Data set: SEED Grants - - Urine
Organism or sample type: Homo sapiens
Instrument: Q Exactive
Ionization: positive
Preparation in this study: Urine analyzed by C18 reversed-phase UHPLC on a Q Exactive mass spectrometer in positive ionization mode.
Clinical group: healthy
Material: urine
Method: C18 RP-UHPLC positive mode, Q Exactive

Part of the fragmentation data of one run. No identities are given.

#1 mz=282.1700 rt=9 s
strong (>30%): 61.0401
medium (5-30%): 69.0703 91.0740 200.0694 218.0802 240.9088

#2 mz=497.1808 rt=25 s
strong (>30%): 114.0662 189.0692
medium (5-30%): 160.0428 323.1057 367.0962
weak (<5%): 69.0451 107.0491 114.0384 115.0697 122.0602 143.0639 151.0614 170.0924 174.0585 180.0656 183.0590 191.0812 208.0604 229.0642 235.0712 243.1125 277.1004 295.1103 305.0943 321.0902 324.1088 349.0847 384.1214

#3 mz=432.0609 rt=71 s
strong (>30%): 224.0230 266.0448 330.0066
medium (5-30%): 127.0387 129.0545 206.0124 230.0237 242.0338 248.0339 287.9850 311.9943 348.0190
weak (<5%): 114.0664 115.0389 135.0078 157.0642 178.0176 179.0694 190.0495 198.0433 211.1447 223.0383 267.0668 305.9991 325.8916 331.0069 352.1479 372.0301

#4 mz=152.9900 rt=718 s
strong (>30%): 77.0129 88.0042 89.0018 97.0094 98.0071 111.9681
medium (5-30%): 56.9652 61.0400 68.0077 70.9420 71.9404 78.9988 86.0181 88.9523 89.0230 100.0140 100.0285 101.0112 111.0201 112.0177 112.9665 115.9639 117.9593 129.9787 133.9744 135.9699 138.9798 140.9753

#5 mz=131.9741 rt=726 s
strong (>30%): 68.0077 77.0128 88.0041 89.0018
medium (5-30%): 56.9652 61.0400 72.9372 86.0180 87.0040 90.9475 97.0094 98.0070 100.0285 113.9635 115.9638 117.9593 131.9740
weak (<5%): 59.0025 77.9988 78.9987 79.0179 89.0228 91.0233 99.0129 100.0141 111.0199 114.9658 116.9720

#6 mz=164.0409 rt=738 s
strong (>30%): 84.9597 141.0249 164.0412
medium (5-30%): 61.0400 98.9865 102.9702 113.9635 116.9970 118.9673 119.9751 120.9810 132.9696 135.0075 139.0290 139.9821 140.9721
weak (<5%): 55.9348 56.9653 69.0338 91.9641 100.0753 116.9657 122.0601 131.9738 136.0219 136.0757 136.9860 140.0301

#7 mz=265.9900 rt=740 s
strong (>30%): 163.0025 177.9670 195.9775 210.0045
medium (5-30%): 84.9596 90.9477 90.9714 106.9661 116.9972 124.9768 130.0498 134.9610 144.9920 148.9878 149.9722 152.9718 159.9565 166.9987 191.9940 194.9940 202.9622 205.0244 205.9617
weak (<5%): 135.0075 176.9714 181.0129 223.9720 224.9272

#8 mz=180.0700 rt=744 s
strong (>30%): 105.0334
medium (5-30%): 132.9693 150.9799
weak (<5%): 95.0490 106.0367 111.9682 116.9745 129.9789 133.9702 134.9848 135.0551 160.9642
